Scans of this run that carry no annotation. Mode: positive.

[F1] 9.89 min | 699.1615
n	Product m/z	RA [%]
1	115.0762	12
2	117.0880	20
3	166.1258	15
4	301.1980	13
5	305.8827	12
6	409.2745	20
7	445.2722	19
8	447.2946	23
9	466.2957	13
10	467.3039	19
11	505.3403	14
12	525.3517	13
13	553.3590	19
14	583.3840	15
15	695.4695	14
16	696.1336	79
17	696.4660	100
18	696.5631	12
19	696.7109	14
20	696.8013	61
21	697.2086	16
22	697.4877	30

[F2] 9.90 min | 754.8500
n	Product m/z	RA [%]
1	166.1282	7
2	175.1358	7
3	215.1453	12
4	233.1730	7
5	439.2687	5
6	587.4615	6
7	695.4672	7
8	696.1332	5
9	701.8149	8
10	702.1434	6
11	735.5104	10
12	735.8352	20
13	736.1707	12
14	750.5165	15
15	750.8462	100
16	751.1799	85
17	751.5119	26
18	751.8416	11
19	752.1769	7
20	752.5500	9
21	752.8513	7
22	754.8450	60

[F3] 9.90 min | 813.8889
n	Product m/z	RA [%]
1	99.0770	5
2	101.0970	4
3	117.0876	6
4	233.1747	4
5	483.8303	3
6	583.3917	4
7	726.5330	3
8	754.5212	3
9	755.1789	11
10	755.5176	7
11	755.8449	6
12	756.1769	3
13	759.5043	4
14	809.8687	3
15	811.0569	5
16	811.3150	5
17	811.5515	10
18	811.8232	5
19	811.9026	15
20	812.0822	5
21	812.2283	15
22	813.8839	100

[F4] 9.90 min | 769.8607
n	Product m/z	RA [%]
1	87.0429	3
2	108.0863	3
3	137.1083	3
4	166.1281	3
5	175.1329	5
6	233.1793	6
7	237.1649	4
8	710.8072	3
9	711.8130	3
10	720.8303	3
11	721.4644	3
12	721.5081	3
13	721.8370	2
14	750.5128	3
15	750.8463	3
16	765.8571	5
17	766.5204	3
18	766.8498	4
19	767.5330	6
20	767.8723	11
21	768.2108	11
22	769.8594	100

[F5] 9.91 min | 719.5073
n	Product m/z	RA [%]
1	99.0777	52
2	101.0933	42
3	108.0830	30
4	115.0748	31
5	117.0882	70
6	233.1725	43
7	244.1681	31
8	324.2188	34
9	325.8875	52
10	359.2405	30
11	409.2670	41
12	431.2790	38
13	447.2947	48
14	460.2984	30
15	505.3365	51
16	621.4119	35
17	641.9512	30
18	674.7026	37
19	716.1505	71
20	716.4857	76
21	716.8246	46
22	719.5044	100

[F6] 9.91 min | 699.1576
n	Product m/z	RA [%]
1	87.0418	13
2	99.0787	18
3	101.0928	11
4	115.0719	14
5	175.1320	16
6	186.1248	15
7	228.8173	15
8	247.1574	22
9	267.1745	14
10	322.2104	11
11	437.2790	21
12	438.3148	12
13	466.3005	13
14	467.3016	11
15	505.3351	16
16	525.8495	11
17	696.1329	68
18	696.4681	100
19	696.7056	12
20	696.8015	52
21	697.1354	31
22	697.4707	31

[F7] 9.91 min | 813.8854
n	Product m/z	RA [%]
1	175.1334	4
2	244.1637	3
3	273.1836	4
4	355.2331	3
5	679.4304	3
6	685.4434	4
7	706.1841	3
8	720.8263	4
9	721.4861	4
10	736.1693	4
11	740.5055	3
12	754.8495	7
13	755.1715	3
14	755.5186	6
15	810.2145	4
16	810.5765	3
17	811.5565	6
18	811.8918	11
19	812.0655	4
20	812.2148	10
21	812.3040	5
22	813.8876	100

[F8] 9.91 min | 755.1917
n	Product m/z	RA [%]
1	81.0260	6
2	99.0799	8
3	137.1058	10
4	175.1344	19
5	368.7301	6
6	409.2727	8
7	467.3192	7
8	706.1462	13
9	734.8346	7
10	735.4953	24
11	735.5456	6
12	735.8434	15
13	736.1558	7
14	747.0018	7
15	750.8347	8
16	751.1670	21
17	751.5279	19
18	751.8497	14
19	752.2350	7
20	753.5317	12
21	753.5724	12
22	755.1819	100

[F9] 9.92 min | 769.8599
n	Product m/z	RA [%]
1	99.0781	6
2	115.0738	3
3	117.0903	2
4	175.1318	2
5	233.1757	4
6	266.1701	2
7	657.4510	2
8	720.8312	2
9	721.4778	2
10	750.5032	2
11	750.8460	2
12	765.8696	2
13	766.1875	2
14	766.5264	2
15	766.8531	3
16	767.5332	5
17	767.8671	4
18	768.0277	2
19	768.0750	2
20	768.2029	9
21	768.3039	2
22	769.8580	100

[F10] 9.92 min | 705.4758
n	Product m/z	RA [%]
1	87.0430	11
2	99.0788	13
3	117.0905	21
4	137.1071	14
5	157.1230	10
6	175.1337	15
7	215.1492	18
8	233.1765	9
9	273.1856	9
10	409.2687	9
11	447.2947	13
12	448.2954	10
13	505.3324	10
14	561.3664	11
15	679.4560	11
16	687.4732	10
17	701.8098	26
18	702.1435	14
19	702.4754	16
20	703.1592	9
21	703.5005	10
22	705.4766	100

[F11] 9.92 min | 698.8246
n	Product m/z	RA [%]
1	81.0293	12
2	99.0783	14
3	115.0722	16
4	117.0891	13
5	175.1293	15
6	247.8324	12
7	267.1718	13
8	380.2498	12
9	408.2617	21
10	409.2684	21
11	437.7770	12
12	447.2948	16
13	496.3317	28
14	563.3770	12
15	583.3890	11
16	621.4177	17
17	679.4608	12
18	696.1333	72
19	696.4667	100
20	696.6979	12
21	696.8004	49
22	697.1360	28

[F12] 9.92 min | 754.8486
n	Product m/z	RA [%]
1	115.0745	6
2	117.0886	9
3	157.1228	12
4	175.1314	9
5	375.2313	6
6	447.2907	7
7	563.3718	7
8	621.4297	7
9	696.1429	11
10	696.4653	14
11	735.5048	9
12	735.8402	7
13	736.1743	7
14	750.5248	11
15	750.8431	76
16	751.1720	45
17	751.5128	34
18	751.8433	9
19	752.1779	11
20	752.5142	8
21	752.8496	11
22	754.8475	100

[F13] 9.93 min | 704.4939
n	Product m/z	RA [%]
1	99.0791	26
2	108.0857	34
3	115.0710	16
4	117.0894	33
5	137.1052	21
6	157.1228	21
7	175.1322	47
8	186.1237	15
9	195.1517	27
10	215.1498	29
11	233.1719	38
12	387.2329	21
13	389.2511	15
14	429.2858	14
15	505.3336	19
16	686.8004	22
17	687.4756	17
18	701.4727	52
19	701.8116	100
20	702.1495	54
21	702.4770	42
22	702.8199	25

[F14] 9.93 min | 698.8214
n	Product m/z	RA [%]
1	99.0774	13
2	101.0948	14
3	108.0832	17
4	117.0894	27
5	157.1213	12
6	175.1318	26
7	186.1244	14
8	247.8268	23
9	248.1646	14
10	273.1891	13
11	325.2156	13
12	409.2731	13
13	437.2704	13
14	438.2938	13
15	438.7921	13
16	467.3117	13
17	695.4803	12
18	696.1354	76
19	696.4669	100
20	696.7986	61
21	696.9595	17
22	697.1387	33

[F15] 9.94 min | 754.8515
n	Product m/z	RA [%]
1	117.0857	7
2	130.1004	5
3	272.8537	5
4	315.8935	6
5	331.2167	8
6	402.2918	6
7	409.2702	6
8	505.3362	5
9	518.8419	8
10	613.4230	6
11	696.1415	6
12	701.8599	5
13	735.4967	12
14	735.8251	17
15	750.5068	5
16	750.8486	30
17	751.1854	16
18	751.5154	22
19	751.8463	6
20	752.1575	13
21	753.1956	20
22	754.8477	100

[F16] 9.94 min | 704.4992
n	Product m/z	RA [%]
1	87.0405	25
2	101.0950	33
3	108.0862	31
4	115.0734	34
5	117.0884	69
6	175.1305	48
7	186.1226	35
8	215.1490	40
9	233.1731	42
10	244.1660	33
11	286.8600	28
12	305.8715	23
13	389.2530	25
14	447.2904	29
15	563.3751	30
16	679.4567	23
17	701.1310	25
18	701.4794	100
19	701.8110	99
20	702.1414	38
21	702.4836	47
22	704.5051	54

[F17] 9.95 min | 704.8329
n	Product m/z	RA [%]
1	81.0285	27
2	99.0790	51
3	101.0943	31
4	108.0832	32
5	117.0896	68
6	137.1057	28
7	166.1268	33
8	175.1331	60
9	233.1747	33
10	244.1647	29
11	325.2262	39
12	331.2301	26
13	447.3015	31
14	525.3494	24
15	561.3625	25
16	563.3741	36
17	701.4776	100
18	701.8145	70
19	702.1486	61
20	702.4761	37
21	703.1413	27
22	704.8342	40

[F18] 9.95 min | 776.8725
n	Product m/z	RA [%]
1	87.0401	17
2	99.0771	14
3	101.0931	15
4	206.1391	11
5	233.1706	10
6	431.2701	9
7	439.2742	11
8	495.3179	9
9	496.3349	10
10	497.3234	10
11	554.3767	14
12	583.9089	10
13	679.4605	11
14	720.8214	84
15	721.1615	100
16	721.4916	47
17	721.8255	45
18	773.4765	11
19	773.5445	9
20	774.1732	20
21	774.5157	11
22	774.8511	16

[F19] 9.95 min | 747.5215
n	Product m/z	RA [%]
1	99.0805	18
2	117.0877	25
3	161.1145	13
4	175.1339	17
5	185.1064	13
6	267.1806	13
7	301.1990	19
8	333.8964	14
9	366.2365	12
10	403.2766	14
11	554.8585	12
12	610.9139	15
13	688.1507	19
14	721.1614	34
15	721.5031	27
16	737.5019	13
17	744.4813	18
18	744.8440	62
19	745.1746	55
20	745.5066	100
21	745.8250	24
22	747.5287	31

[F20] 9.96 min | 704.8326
n	Product m/z	RA [%]
1	99.0790	52
2	108.0835	35
3	117.0895	65
4	137.1052	32
5	157.1190	34
6	175.1343	58
7	186.1239	24
8	233.1740	66
9	247.8372	29
10	267.1742	33
11	273.1903	39
12	291.2154	24
13	389.2578	29
14	447.2897	37
15	505.3335	24
16	621.4245	29
17	679.4679	26
18	701.4776	100
19	701.8069	68
20	702.1432	61
21	702.4863	64
22	704.8318	29

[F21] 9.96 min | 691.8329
n	Product m/z	RA [%]
1	87.0415	27
2	99.0790	35
3	108.0845	43
4	115.0744	42
5	117.0904	70
6	137.1006	31
7	176.1354	27
8	215.1530	35
9	233.1733	38
10	244.1630	50
11	247.8498	25
12	302.2071	25
13	389.2514	29
14	447.2924	38
15	505.3302	27
16	563.3787	41
17	687.8041	44
18	688.1425	100
19	688.4781	54
20	688.9855	28
21	689.2127	30
22	690.0154	33

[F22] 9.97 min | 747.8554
n	Product m/z	RA [%]
1	99.0780	33
2	115.0701	23
3	157.1203	35
4	175.1309	43
5	277.1694	27
6	350.2633	24
7	437.7716	30
8	488.3074	46
9	489.3177	43
10	518.3569	33
11	612.4712	24
12	706.4882	30
13	721.1649	28
14	721.4905	83
15	737.4951	29
16	737.5086	35
17	744.5281	27
18	744.8385	52
19	745.1738	100
20	745.5126	42
21	745.8350	31
22	746.1725	38

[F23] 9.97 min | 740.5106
n	Product m/z	RA [%]
1	81.0274	16
2	117.0888	29
3	157.1210	23
4	195.1476	12
5	203.0971	12
6	233.1738	13
7	262.1942	14
8	389.2452	18
9	549.3548	19
10	686.8044	27
11	687.4670	15
12	687.7961	15
13	720.8234	36
14	721.1577	27
15	721.4890	20
16	721.8283	23
17	736.1742	20
18	736.5004	100
19	736.8389	74
20	737.5084	42
21	738.5074	18
22	740.5071	88

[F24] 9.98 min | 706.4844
n	Product m/z	RA [%]
1	87.0423	1
2	99.0770	1
3	108.0851	1
4	117.0899	2
5	137.1058	1
6	166.1282	2
7	175.1315	2
8	186.1255	1
9	215.1471	2
10	233.1742	2
11	273.1821	1
12	302.2075	1
13	325.2299	2
14	447.2939	1
15	505.3373	1
16	563.3730	1
17	621.4206	1
18	679.4610	2
19	704.1635	1
20	704.5010	6
21	704.8297	3
22	706.4835	100

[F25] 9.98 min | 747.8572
n	Product m/z	RA [%]
1	101.0975	34
2	117.0898	23
3	157.1218	26
4	175.1321	42
5	219.1564	19
6	243.1649	26
7	317.9033	23
8	374.9279	19
9	402.2577	22
10	424.2636	20
11	438.2789	26
12	679.4557	22
13	705.4720	19
14	721.1688	23
15	721.4988	43
16	744.1713	23
17	744.5112	22
18	744.8373	50
19	745.1597	73
20	745.5005	100
21	745.8406	56
22	746.1737	22

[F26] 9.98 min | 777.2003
n	Product m/z	RA [%]
1	99.0783	12
2	108.0848	9
3	117.0905	10
4	467.3088	8
5	468.3017	11
6	495.3383	9
7	496.3295	9
8	504.3335	14
9	720.8287	66
10	721.1572	100
11	721.4952	64
12	721.8281	31
13	722.1580	25
14	722.8358	13
15	755.1801	18
16	755.8610	9
17	774.2029	12
18	774.5255	14
19	774.5809	11
20	774.8636	19
21	775.1804	20
22	775.5104	9

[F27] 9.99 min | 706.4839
n	Product m/z	RA [%]
1	87.0408	1
2	99.0772	1
3	101.0946	2
4	115.0731	1
5	117.0891	2
6	157.1210	1
7	175.1329	2
8	186.1255	2
9	215.1458	2
10	233.1757	1
11	267.1743	1
12	305.8678	1
13	389.2547	2
14	409.2716	1
15	447.2957	1
16	467.3099	2
17	496.3312	2
18	679.4568	2
19	703.4974	1
20	704.5060	5
21	704.8398	4
22	706.4839	100

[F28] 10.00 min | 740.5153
n	Product m/z	RA [%]
1	117.0901	7
2	159.1212	9
3	166.1241	8
4	175.1444	7
5	409.2673	8
6	489.3411	10
7	554.3847	9
8	563.3862	9
9	663.9724	8
10	679.4711	9
11	706.1506	9
12	706.4806	8
13	720.8218	28
14	721.1613	38
15	721.4985	11
16	736.1705	16
17	736.5054	41
18	736.8388	33
19	737.1689	19
20	737.5203	15
21	738.5213	14
22	740.5091	100

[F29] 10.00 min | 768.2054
n	Product m/z	RA [%]
1	115.0738	15
2	117.0889	14
3	143.1076	25
4	175.1313	23
5	248.1565	15
6	273.1900	14
7	344.2306	16
8	467.3000	17
9	505.3298	19
10	510.3391	22
11	521.3294	18
12	706.4740	14
13	737.5130	14
14	764.1884	20
15	764.5167	61
16	764.8470	100
17	765.1855	57
18	765.5106	29
19	765.9905	15
20	766.1929	20
21	766.5554	16
22	768.2101	68

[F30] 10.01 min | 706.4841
n	Product m/z	RA [%]
1	99.0783	2
2	101.0942	1
3	117.0900	2
4	166.1280	1
5	175.1323	2
6	206.1379	1
7	215.1487	1
8	233.1733	2
9	247.8315	1
10	267.1775	1
11	389.2544	1
12	438.2916	1
13	438.7886	1
14	447.2921	1
15	467.3088	2
16	525.3522	1
17	563.3782	2
18	621.4184	1
19	679.4587	2
20	704.4974	7
21	704.8324	3
22	706.4841	100

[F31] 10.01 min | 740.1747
n	Product m/z	RA [%]
1	101.0910	8
2	117.0915	8
3	233.1763	5
4	235.1662	5
5	337.9208	6
6	496.3330	5
7	531.8345	5
8	546.6378	5
9	563.3843	5
10	680.4736	5
11	720.8258	14
12	721.1501	11
13	721.4935	8
14	721.8278	7
15	735.5012	5
16	735.8369	7
17	736.1694	10
18	736.5027	32
19	736.8408	28
20	737.5701	6
21	738.1680	5
22	740.1691	100

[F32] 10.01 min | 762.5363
n	Product m/z	RA [%]
1	101.0683	24
2	117.0897	26
3	175.1329	16
4	233.1750	17
5	273.1917	14
6	331.2276	14
7	424.2754	15
8	446.2902	15
9	447.2945	21
10	453.2917	13
11	706.1503	71
12	706.4813	100
13	706.8234	55
14	707.1525	44
15	707.4902	23
16	759.1635	20
17	759.5001	21
18	759.5306	20
19	759.8387	17
20	760.1721	19
21	760.5175	22
22	760.8477	15

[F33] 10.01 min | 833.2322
n	Product m/z	RA [%]
1	117.0869	7
2	173.0751	25
3	174.0884	12
4	197.1323	8
5	583.4019	7
6	706.1433	10
7	720.8123	8
8	721.1701	10
9	725.4650	8
10	767.5190	7
11	774.5045	7
12	779.5122	7
13	784.2127	8
14	784.5296	22
15	784.8651	8
16	828.9036	7
17	829.0817	10
18	829.2339	7
19	830.5715	14
20	831.2562	11
21	831.5764	21
22	833.2366	100

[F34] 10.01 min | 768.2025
n	Product m/z	RA [%]
1	87.0409	25
2	117.0877	16
3	137.1064	18
4	157.1215	15
5	175.1316	23
6	257.8312	16
7	374.2442	15
8	467.3122	15
9	535.3536	16
10	591.3978	15
11	608.4225	15
12	695.4564	16
13	720.8255	25
14	737.4973	28
15	748.0404	15
16	764.5162	71
17	764.8411	100
18	765.2073	18
19	765.5114	43
20	766.1993	22
21	766.5076	32
22	768.2034	48

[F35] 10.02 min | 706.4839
n	Product m/z	RA [%]
1	87.0419	1
2	99.0790	1
3	108.0854	2
4	117.0893	3
5	157.1203	1
6	175.1311	1
7	186.1209	1
8	247.8284	1
9	267.1755	1
10	305.8752	1
11	325.2189	2
12	389.2490	1
13	438.2880	1
14	467.3029	1
15	496.3331	1
16	505.3356	1
17	563.3788	1
18	621.4164	1
19	679.4566	1
20	704.5000	4
21	704.8250	2
22	706.4838	100

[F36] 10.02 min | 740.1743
n	Product m/z	RA [%]
1	108.0846	10
2	117.0884	6
3	137.1064	5
4	206.1504	8
5	447.2942	5
6	576.3767	5
7	686.8098	5
8	700.4531	5
9	706.1498	6
10	720.8326	5
11	721.1595	18
12	721.4804	6
13	736.1705	11
14	736.5014	27
15	736.8412	8
16	736.9919	7
17	737.1728	7
18	737.4914	10
19	737.8284	6
20	738.5063	10
21	738.5649	5
22	740.1718	100

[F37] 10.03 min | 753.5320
n	Product m/z	RA [%]
1	99.0795	44
2	117.0912	35
3	157.1286	19
4	233.1726	23
5	306.2087	18
6	389.2501	21
7	431.2713	34
8	448.2874	22
9	608.4282	22
10	621.4328	30
11	706.1592	26
12	706.4777	19
13	735.8450	19
14	737.4936	19
15	749.4956	35
16	749.8405	37
17	750.1762	100
18	750.2429	18
19	750.5117	49
20	750.8375	51
21	751.1666	37
22	753.5321	70

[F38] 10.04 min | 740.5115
n	Product m/z	RA [%]
1	117.0881	7
2	137.1044	6
3	157.1216	3
4	215.1461	4
5	233.1716	4
6	281.8524	3
7	438.2867	3
8	503.3361	3
9	679.4554	3
10	685.4351	2
11	686.8234	3
12	720.8194	7
13	721.1617	11
14	721.4962	7
15	736.4974	3
16	737.5014	8
17	737.6067	2
18	737.8441	3
19	738.1737	3
20	738.5145	6
21	738.8508	5
22	740.5057	100

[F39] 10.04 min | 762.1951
n	Product m/z	RA [%]
1	101.0692	55
2	117.0886	25
3	157.1202	11
4	255.1532	9
5	257.8308	11
6	273.1783	12
7	446.2877	12
8	562.3812	8
9	706.1500	100
10	706.4832	100
11	706.8223	53
12	707.1550	38
13	707.4731	14
14	737.5026	10
15	740.1741	9
16	741.1736	10
17	758.5149	9
18	759.1766	11
19	759.5046	21
20	759.8589	10
21	760.1769	19
22	760.5120	24

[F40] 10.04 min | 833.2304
n	Product m/z	RA [%]
1	81.0276	6
2	99.0776	4
3	173.0768	32
4	175.1293	7
5	273.1848	3
6	305.8712	4
7	619.4109	4
8	679.4506	3
9	706.4814	5
10	721.4688	4
11	725.1367	4
12	755.1848	4
13	769.5204	5
14	779.1912	4
15	784.8583	6
16	785.1948	5
17	829.1665	4
18	829.2334	4
19	829.5716	8
20	831.2467	13
21	831.5786	17
22	833.2333	100

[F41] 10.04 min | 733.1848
n	Product m/z	RA [%]
1	99.0788	24
2	175.1326	18
3	186.1250	34
4	262.2181	18
5	313.1965	18
6	400.2587	16
7	409.2633	21
8	409.7685	22
9	489.3369	19
10	496.3350	19
11	547.3630	23
12	574.3907	17
13	706.4889	27
14	706.8195	19
15	707.1441	21
16	730.1559	61
17	730.4913	100
18	730.8272	68
19	731.1611	40
20	731.4539	19
21	731.4729	17
22	731.5596	29

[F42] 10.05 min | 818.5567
n	Product m/z	RA [%]
1	175.1318	6
2	305.8665	6
3	313.8904	5
4	325.8854	6
5	467.3128	6
6	496.8525	6
7	612.4287	6
8	613.9183	6
9	663.4340	6
10	685.4304	8
11	693.4521	7
12	706.4850	8
13	759.8313	10
14	769.5302	6
15	799.5390	7
16	811.5640	7
17	814.5551	11
18	814.9004	12
19	815.6093	6
20	816.5562	19
21	816.8965	12
22	818.5565	100

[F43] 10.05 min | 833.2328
n	Product m/z	RA [%]
1	167.0990	6
2	173.0780	86
3	174.0843	11
4	175.1325	10
5	237.1620	5
6	439.3174	5
7	545.3616	6
8	576.3817	5
9	685.4294	7
10	706.1575	7
11	725.4978	5
12	773.4963	5
13	774.5232	5
14	777.5676	6
15	779.1932	7
16	828.8951	8
17	829.0922	9
18	830.8016	5
19	831.2479	11
20	831.5792	14
21	831.6370	7
22	833.2269	100

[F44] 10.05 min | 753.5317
n	Product m/z	RA [%]
1	101.0936	23
2	115.0725	32
3	137.1076	21
4	175.1311	52
5	235.1620	26
6	305.8652	21
7	563.3759	20
8	679.4586	22
9	706.1407	30
10	706.4932	55
11	717.7948	22
12	730.1607	24
13	737.5078	22
14	749.8343	75
15	750.1759	100
16	750.3146	31
17	750.5118	85
18	750.8525	37
19	751.1695	33
20	751.5006	20
21	751.8324	25
22	753.5262	94

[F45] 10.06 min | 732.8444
n	Product m/z	RA [%]
1	87.0411	25
2	101.0949	19
3	215.1481	18
4	247.1598	19
5	248.1643	24
6	272.1793	21
7	273.1884	19
8	325.2183	19
9	447.2959	29
10	489.8305	21
11	549.3632	19
12	563.3774	20
13	679.4630	23
14	688.4466	27
15	689.4484	18
16	692.4067	20
17	706.4841	41
18	706.8356	29
19	730.1593	51
20	730.4930	100
21	730.8243	56
22	731.1702	34

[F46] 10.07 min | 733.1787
n	Product m/z	RA [%]
1	117.0905	70
2	157.1201	20
3	175.1321	22
4	186.1241	19
5	244.1646	19
6	301.2051	27
7	389.2527	26
8	431.2912	21
9	447.2904	27
10	466.2955	18
11	467.3058	19
12	487.3180	19
13	621.4160	24
14	706.4913	34
15	706.8249	19
16	707.1503	28
17	729.8265	31
18	730.1608	46
19	730.4879	65
20	730.8246	100
21	731.1617	39
22	731.5423	48

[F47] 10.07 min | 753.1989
n	Product m/z	RA [%]
1	87.0410	18
2	117.0900	48
3	150.0952	17
4	175.1305	24
5	305.8701	21
6	447.2954	21
7	514.3613	18
8	563.3673	19
9	622.4248	19
10	686.4343	24
11	706.4933	31
12	706.8204	18
13	737.4891	20
14	749.4997	36
15	749.8393	100
16	750.1742	98
17	750.5031	56
18	750.8555	23
19	751.1850	18
20	751.4912	35
21	751.5947	21
22	753.1879	29

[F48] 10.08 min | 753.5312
n	Product m/z	RA [%]
1	81.0279	35
2	99.0782	50
3	117.0915	29
4	175.1353	44
5	186.1221	29
6	248.1636	30
7	305.8705	32
8	359.2382	30
9	424.2732	30
10	460.3059	29
11	640.4124	30
12	663.4455	31
13	685.4396	33
14	709.4688	31
15	749.5032	50
16	749.8394	98
17	750.1691	58
18	750.5176	100
19	750.8489	38
20	751.1765	48
21	751.5447	30
22	753.5328	79

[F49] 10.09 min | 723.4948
n	Product m/z	RA [%]
1	439.2055	8
2	495.2674	11
3	551.3241	8
4	607.3851	8
5	663.4594	19
6	664.4566	8
7	685.4380	100
8	686.4377	33
9	687.4418	5
10	706.1545	4
11	706.4757	5
12	720.8257	53
13	721.1609	61
14	721.4927	43
15	721.8295	19

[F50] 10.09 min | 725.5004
n	Product m/z	RA [%]
1	551.3276	5
2	663.4532	12
3	664.4594	10
4	685.4369	100
5	686.4417	34
6	687.4406	8
7	706.1512	7
8	706.4863	6
9	706.8202	4
10	721.5004	8
11	721.8246	11
12	722.1608	8
13	725.4943	16

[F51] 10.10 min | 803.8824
n	Product m/z	RA [%]
1	115.0732	4
2	175.1330	5
3	288.1482	4
4	409.7706	5
5	525.8522	4
6	547.3422	5
7	679.4805	5
8	685.4375	4
9	706.1437	8
10	706.4883	8
11	706.8160	5
12	754.8524	11
13	755.1813	8
14	755.5239	4
15	799.8712	5
16	800.0736	4
17	800.2322	7
18	801.2235	8
19	801.5474	4
20	801.9007	12
21	802.2217	10
22	803.8829	100

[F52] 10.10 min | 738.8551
n	Product m/z	RA [%]
1	99.0776	33
2	117.0899	63
3	166.1276	71
4	195.1508	33
5	233.1721	77
6	305.8737	29
7	325.2178	30
8	505.3266	50
9	515.7079	28
10	518.8415	28
11	545.3622	44
12	605.4198	31
13	622.4263	32
14	685.4211	31
15	723.4971	46
16	735.5006	100
17	735.8365	42
18	736.1639	58
19	736.4863	32
20	736.7408	30
21	736.8405	29
22	738.8478	43

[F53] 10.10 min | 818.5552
n	Product m/z	RA [%]
1	117.0900	4
2	124.9265	4
3	197.0743	4
4	363.2047	4
5	447.3015	5
6	583.8983	4
7	679.4283	5
8	700.2127	4
9	725.4605	5
10	737.5015	5
11	740.1664	9
12	740.5082	9
13	755.1753	6
14	769.8576	6
15	782.8416	5
16	803.5971	4
17	815.0922	6
18	815.5760	10
19	816.5632	13
20	816.9028	12
21	817.0519	4
22	818.5598	100

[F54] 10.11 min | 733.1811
n	Product m/z	RA [%]
1	99.0790	64
2	101.0936	37
3	157.1241	31
4	175.1317	40
5	233.1745	40
6	243.1535	42
7	267.1854	43
8	286.8620	44
9	301.2056	28
10	302.2072	28
11	339.8915	29
12	460.3074	34
13	525.3558	38
14	679.4603	33
15	706.8199	51
16	729.8163	51
17	730.1536	94
18	730.4949	74
19	730.8303	100
20	731.1584	29
21	731.4962	48
22	731.5410	44

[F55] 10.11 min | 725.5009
n	Product m/z	RA [%]
1	108.0833	6
2	175.1328	8
3	233.1778	6
4	439.1964	10
5	447.2885	8
6	495.2687	6
7	663.4530	17
8	685.4366	100
9	686.4410	41
10	687.4462	17
11	706.1534	9
12	706.4812	12
13	706.7859	7
14	706.8262	10
15	707.1448	8
16	721.1523	6
17	721.4907	18
18	721.8279	32
19	722.1661	7
20	722.2267	9
21	723.5108	7
22	725.4932	65

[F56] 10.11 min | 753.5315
n	Product m/z	RA [%]
1	117.0857	19
2	271.1538	22
3	273.1942	18
4	277.1813	21
5	359.2446	20
6	395.2555	24
7	438.2982	25
8	447.2896	29
9	467.8008	31
10	511.3354	24
11	605.4070	18
12	706.1483	26
13	706.4915	20
14	737.5081	30
15	749.4969	58
16	749.7153	18
17	749.8364	94
18	750.1730	79
19	750.5090	68
20	751.1636	26
21	751.5839	21
22	753.5286	100

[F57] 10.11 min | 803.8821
n	Product m/z	RA [%]
1	87.0415	3
2	175.1299	3
3	230.1472	3
4	336.9784	3
5	355.8915	3
6	580.3922	3
7	609.4028	4
8	611.3872	3
9	679.4594	3
10	724.2794	3
11	754.8595	3
12	755.1696	7
13	755.5092	6
14	784.5341	3
15	795.5621	4
16	799.5479	3
17	800.0691	4
18	800.2072	4
19	801.5561	5
20	801.8834	6
21	802.2123	5
22	803.8792	100

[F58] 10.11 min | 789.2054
n	Product m/z	RA [%]
1	99.0784	9
2	117.0901	8
3	124.0870	7
4	125.0807	8
5	175.1350	6
6	303.1770	6
7	322.2091	6
8	740.1686	8
9	755.1851	8
10	764.8459	6
11	769.5241	10
12	770.1898	8
13	784.8717	9
14	785.2152	19
15	785.5461	9
16	785.8701	7
17	786.5654	6
18	786.6547	6
19	787.2190	12
20	787.5479	16
21	787.6093	8
22	789.2043	100

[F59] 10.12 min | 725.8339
n	Product m/z	RA [%]
1	81.0281	7
2	108.0846	8
3	117.0901	12
4	137.1058	13
5	185.1164	6
6	233.1728	9
7	389.2589	6
8	439.2054	7
9	663.4523	8
10	685.4338	95
11	686.4434	27
12	687.4576	7
13	706.1500	24
14	706.4788	33
15	706.8204	16
16	721.8293	14
17	722.1641	15
18	722.4945	9
19	723.4975	15
20	723.9802	8
21	724.1676	11
22	725.8300	100

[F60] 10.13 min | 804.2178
n	Product m/z	RA [%]
1	99.0771	10
2	101.0942	8
3	159.1325	8
4	244.1700	7
5	547.3589	7
6	554.8790	6
7	561.3793	7
8	576.8864	6
9	686.4858	6
10	706.5116	7
11	725.4769	6
12	749.8254	8
13	750.1585	10
14	754.8540	9
15	785.1879	8
16	800.5705	10
17	801.0521	6
18	801.8917	10
19	802.0427	6
20	802.2140	15
21	802.5456	9
22	804.2150	100

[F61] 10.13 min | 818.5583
n	Product m/z	RA [%]
1	117.0889	6
2	325.2251	3
3	366.2394	3
4	435.9742	3
5	505.3304	4
6	526.3594	3
7	563.3771	4
8	620.4048	3
9	667.4277	3
10	706.4803	6
11	755.1818	5
12	755.5085	4
13	764.1825	4
14	769.5558	3
15	770.1915	4
16	773.8624	3
17	797.5496	3
18	815.5536	3
19	816.0677	3
20	816.5721	8
21	816.8978	13
22	818.5577	100

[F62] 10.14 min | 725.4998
n	Product m/z	RA [%]
1	81.0293	4
2	87.0428	4
3	99.0780	10
4	115.0750	6
5	117.0895	11
6	175.1322	4
7	215.1515	5
8	244.1654	4
9	505.3331	5
10	685.4366	33
11	686.4421	15
12	706.1514	7
13	706.4872	7
14	706.8096	8
15	721.4905	12
16	721.8190	13
17	722.1768	9
18	722.2253	4
19	722.4804	5
20	723.5052	12
21	723.8331	5
22	725.4964	100

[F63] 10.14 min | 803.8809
n	Product m/z	RA [%]
1	173.0811	3
2	205.0030	2
3	424.2748	3
4	438.7907	3
5	463.2777	2
6	532.2895	3
7	576.3738	3
8	671.4504	3
9	724.5796	3
10	745.1351	3
11	750.4094	2
12	750.5100	3
13	755.1818	5
14	766.4585	3
15	784.2040	3
16	800.0519	3
17	800.2184	3
18	800.5684	3
19	801.2355	3
20	801.5552	3
21	802.2106	7
22	803.8810	100
